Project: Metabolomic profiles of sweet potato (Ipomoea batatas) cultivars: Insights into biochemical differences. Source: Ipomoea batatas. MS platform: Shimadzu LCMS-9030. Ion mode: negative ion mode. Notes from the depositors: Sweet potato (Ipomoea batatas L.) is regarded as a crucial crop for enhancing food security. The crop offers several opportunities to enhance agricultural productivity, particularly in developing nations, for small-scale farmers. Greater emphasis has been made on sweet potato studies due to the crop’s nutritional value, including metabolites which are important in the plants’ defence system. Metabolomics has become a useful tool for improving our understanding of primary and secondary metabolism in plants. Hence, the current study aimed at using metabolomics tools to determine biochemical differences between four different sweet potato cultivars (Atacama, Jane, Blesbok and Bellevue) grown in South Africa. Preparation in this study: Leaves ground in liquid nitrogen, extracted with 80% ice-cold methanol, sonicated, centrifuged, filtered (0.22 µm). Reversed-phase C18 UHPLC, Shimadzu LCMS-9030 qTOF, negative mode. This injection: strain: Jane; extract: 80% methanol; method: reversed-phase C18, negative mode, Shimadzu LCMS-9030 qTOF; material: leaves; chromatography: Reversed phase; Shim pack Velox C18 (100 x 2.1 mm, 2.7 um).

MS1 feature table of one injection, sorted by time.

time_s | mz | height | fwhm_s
233 | 515.0609 | 2.1e3 | 3
233 | 610.1503 | 1.5e3 | 6
233 | 517.7847 | 1.3e3 | 9
233 | 601.7269 | 1.2e3 | 2
233 | 602.6719 | 8.9e2 | 6
233 | 699.0949 | 3.1e3 | 5
233 | 603.2432 | 2.1e3 | 2
233 | 601.7990 | 1.2e3 | 2
233 | 519.1983 | 9.6e2 | 11
233 | 602.7033 | 9.0e2 | 3
233 | 602.0532 | 1.0e3 | 2
233 | 683.1035 | 1.0e3 | 5
234 | 439.0888 | 3.5e3 | 5
234 | 713.0504 | 1.7e3 | 4
234 | 439.1828 | 9.5e2 | 5
234 | 602.2414 | 2.2e3 | 3
234 | 601.6467 | 2.0e3 | 1
234 | 899.2282 | 1.8e3 | 4
234 | 598.1052 | 1.3e3 | 11
234 | 601.8384 | 1.1e3 | 1
234 | 602.7325 | 9.0e2 | 2
234 | 805.1688 | 2.0e3 | 3
234 | 601.7512 | 1.8e3 | 3
234 | 515.3171 | 1.6e3 | 2
234 | 601.8868 | 8.8e2 | 4
235 | 367.1062 | 3.5e3 | 5
235 | 922.3990 | 2.8e3 | 2
235 | 602.2731 | 2.4e3 | 4
235 | 513.1635 | 2.0e3 | 9
235 | 515.4367 | 1.4e3 | 1
235 | 601.3569 | 1.4e3 | 3
235 | 627.1110 | 1.2e3 | 16
235 | 700.0987 | 1.1e3 | 4
235 | 191.0162 | 1.0e3 | 3
235 | 602.7889 | 9.2e2 | 4
235 | 923.3497 | 2.0e3 | 3
235 | 405.2082 | 3.3e3 | 5
235 | 821.1086 | 2.1e3 | 4
235 | 551.0978 | 1.4e3 | 9
235 | 923.4648 | 1.2e3 | 1
